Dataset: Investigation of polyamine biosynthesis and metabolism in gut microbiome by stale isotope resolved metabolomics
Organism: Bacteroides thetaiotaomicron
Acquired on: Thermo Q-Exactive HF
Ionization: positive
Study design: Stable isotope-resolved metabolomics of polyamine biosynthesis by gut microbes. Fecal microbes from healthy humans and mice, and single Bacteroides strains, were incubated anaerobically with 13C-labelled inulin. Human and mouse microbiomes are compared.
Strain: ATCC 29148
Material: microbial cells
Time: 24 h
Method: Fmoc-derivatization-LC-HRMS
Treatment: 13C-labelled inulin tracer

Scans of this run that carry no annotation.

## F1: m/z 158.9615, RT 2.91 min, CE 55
{"productMz": [55.935, 78.998, 97.008, 106.992, 120.024, 125.003],
 "y": [58, 385, 999, 387, 70, 494]}

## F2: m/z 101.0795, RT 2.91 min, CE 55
{"productMz": [58.030, 60.987, 69.034, 78.998, 97.008, 101.080],
 "y": [151, 90, 71, 300, 999, 236]}

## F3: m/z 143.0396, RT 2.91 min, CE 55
{"productMz": [51.959, 56.046, 65.931, 76.066, 78.998, 84.960, 97.008, 120.024, 138.034],
 "y": [98, 92, 136, 95, 359, 149, 999, 959, 310]}

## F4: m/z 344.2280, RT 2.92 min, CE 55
{"productMz": [62.961, 75.027, 84.960, 86.921, 88.115, 89.060, 111.008, 116.999, 139.003, 160.019, 187.939, 190.139, 211.028, 217.164, 304.869, 317.081, 335.092],
 "y": [281, 481, 737, 278, 326, 680, 501, 264, 567, 390, 295, 299, 330, 320, 586, 999, 727]}

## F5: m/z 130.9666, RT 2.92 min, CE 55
{"productMz": [60.988, 71.930, 78.998, 97.008, 120.024],
 "y": [62, 61, 241, 999, 207]}

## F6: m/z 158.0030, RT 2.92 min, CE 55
{"productMz": [78.998, 97.008, 106.992, 120.024, 125.003, 130.008],
 "y": [387, 999, 416, 73, 589, 41]}

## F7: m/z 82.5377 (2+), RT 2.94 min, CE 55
{"productMz": [55.055, 56.050, 56.966, 62.025, 67.511, 71.030, 72.029, 76.516, 80.035, 82.538, 100.025, 118.035],
 "y": [93, 50, 299, 56, 65, 999, 74, 44, 249, 202, 196, 55]}

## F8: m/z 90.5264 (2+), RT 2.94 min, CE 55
{"productMz": [56.966, 58.505, 65.039, 65.573, 65.708, 67.511, 68.953, 71.030, 72.938, 77.911, 87.005, 88.005, 96.010, 113.964, 115.964, 116.482, 131.974, 166.582],
 "y": [387, 77, 106, 57, 58, 85, 999, 83, 181, 51, 217, 67, 54, 447, 116, 51, 167, 54]}

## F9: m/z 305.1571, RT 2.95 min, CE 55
{"productMz": [61.012, 97.008, 120.024, 133.008, 151.018, 156.024, 174.034, 181.011, 187.018, 199.022, 205.029, 207.809, 210.035, 234.971, 235.022, 253.032, 283.087, 305.157],
 "y": [120, 291, 86, 746, 749, 61, 70, 377, 999, 67, 420, 99, 120, 102, 204, 82, 59, 730]}

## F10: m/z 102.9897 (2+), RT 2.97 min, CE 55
{"productMz": [60.987, 78.998, 97.008, 120.024],
 "y": [86, 310, 999, 182]}

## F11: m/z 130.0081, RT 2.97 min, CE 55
{"productMz": [60.987, 78.998, 97.008, 120.024],
 "y": [66, 274, 999, 235]}

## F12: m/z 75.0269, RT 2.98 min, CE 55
{"productMz": [53.003, 56.050, 56.966, 57.034, 58.030, 58.646, 58.996, 60.004, 63.241, 65.677, 65.744, 68.402, 71.174, 71.217, 71.221, 71.530, 72.029, 75.027],
 "y": [32, 29, 39, 32, 36, 13, 131, 118, 15, 12, 12, 15, 13, 13, 22, 16, 65, 999]}

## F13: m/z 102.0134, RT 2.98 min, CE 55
{"productMz": [60.987, 78.998, 97.008],
 "y": [106, 316, 999]}

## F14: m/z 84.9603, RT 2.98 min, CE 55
{"productMz": [56.966, 71.953, 84.960],
 "y": [991, 224, 999]}

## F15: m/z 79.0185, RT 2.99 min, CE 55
{"productMz": [56.966, 58.505, 60.987, 67.511, 76.516, 79.019],
 "y": [999, 55, 177, 166, 158, 91]}

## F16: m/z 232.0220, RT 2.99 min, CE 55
{"productMz": [61.011, 78.998, 97.008, 106.992, 120.024, 125.003, 133.008, 151.018, 156.024, 161.003, 174.034, 179.013, 184.019, 208.955, 209.006, 227.016],
 "y": [199, 228, 999, 198, 89, 285, 808, 889, 99, 614, 52, 541, 78, 57, 100, 52]}

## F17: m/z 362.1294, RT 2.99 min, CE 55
{"productMz": [68.998, 70.066, 124.954, 129.018, 159.048, 160.055, 206.873, 215.061, 233.072, 275.098, 290.975, 293.108, 304.869, 305.670, 321.102, 339.113, 344.117, 362.128],
 "y": [100, 130, 99, 530, 232, 478, 221, 468, 144, 211, 109, 357, 174, 98, 328, 999, 112, 200]}

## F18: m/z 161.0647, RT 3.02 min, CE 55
{"productMz": [56.966, 78.998, 84.960, 97.008, 104.031, 113.036, 114.971, 119.002, 120.024, 126.044, 133.008, 138.034, 139.052, 146.031, 151.018, 161.065],
 "y": [140, 83, 67, 282, 42, 43, 65, 84, 115, 102, 89, 999, 92, 45, 81, 52]}

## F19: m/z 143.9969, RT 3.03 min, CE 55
{"productMz": [54.018, 60.943, 62.930, 78.998, 84.960, 97.008, 98.060, 120.024, 121.966, 138.034],
 "y": [154, 182, 455, 340, 485, 863, 296, 948, 999, 368]}

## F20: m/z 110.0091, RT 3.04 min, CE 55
{"productMz": [67.055, 67.953, 68.953, 68.983, 81.071, 82.066, 86.993, 100.025, 105.004, 106.005],
 "y": [135, 60, 999, 99, 47, 75, 231, 321, 759, 47]}

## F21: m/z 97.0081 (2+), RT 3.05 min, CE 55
{"productMz": [55.935, 56.943, 56.966, 65.677, 65.679, 66.952, 67.453, 67.952, 68.050, 68.453, 69.071, 70.066, 71.150, 72.938, 78.998, 97.008, 120.024],
 "y": [507, 41, 999, 44, 45, 55, 166, 121, 52, 102, 48, 77, 41, 58, 110, 325, 52]}

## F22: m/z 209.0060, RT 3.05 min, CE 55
{"productMz": [61.011, 75.027, 78.998, 97.008, 106.992, 120.024, 125.003, 133.008, 151.018, 153.070, 161.003, 174.985, 179.013, 181.065, 184.019, 184.969, 209.006],
 "y": [233, 999, 87, 398, 70, 54, 112, 315, 377, 67, 251, 275, 221, 125, 46, 143, 52]}

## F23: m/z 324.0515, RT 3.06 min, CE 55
{"productMz": [84.960, 86.097, 133.008, 138.034, 147.101, 149.024, 151.018, 174.034, 178.078, 179.086, 181.011, 187.018, 204.987, 205.029, 235.021, 248.977],
 "y": [100, 100, 212, 102, 70, 92, 179, 142, 284, 999, 223, 351, 190, 148, 139, 202]}

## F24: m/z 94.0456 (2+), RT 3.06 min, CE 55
{"productMz": [53.040, 56.966, 65.039, 67.055, 80.985, 90.531, 91.002, 91.055, 91.482, 92.000, 99.536, 100.487, 104.908, 121.958, 130.958, 148.969, 150.965, 171.985],
 "y": [161, 228, 167, 586, 158, 360, 511, 212, 524, 289, 458, 327, 314, 355, 488, 999, 196, 180]}

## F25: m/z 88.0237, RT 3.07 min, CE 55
{"productMz": [60.911, 67.952, 70.066, 88.022],
 "y": [659, 658, 800, 999]}

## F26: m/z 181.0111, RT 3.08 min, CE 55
{"productMz": [75.027, 78.998, 97.008, 125.071, 133.008, 151.018, 152.062, 153.070, 154.073, 174.985, 181.011],
 "y": [141, 64, 371, 43, 44, 58, 432, 999, 49, 171, 90]}

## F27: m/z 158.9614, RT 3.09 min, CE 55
{"productMz": [55.935, 78.998, 97.008, 106.992, 120.024, 125.003, 130.008, 148.019],
 "y": [42, 367, 999, 366, 80, 546, 42, 42]}

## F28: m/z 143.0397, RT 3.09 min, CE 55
{"productMz": [58.017, 60.987, 65.912, 78.998, 84.960, 97.008, 98.060, 102.014, 120.024, 138.034],
 "y": [60, 157, 70, 353, 161, 931, 105, 159, 999, 307]}

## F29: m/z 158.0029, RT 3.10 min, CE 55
{"productMz": [78.998, 97.008, 106.992, 120.024, 125.003, 130.008, 148.019],
 "y": [352, 999, 386, 75, 555, 44, 46]}

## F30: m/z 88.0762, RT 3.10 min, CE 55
{"productMz": [70.066, 88.076],
 "y": [12, 999]}
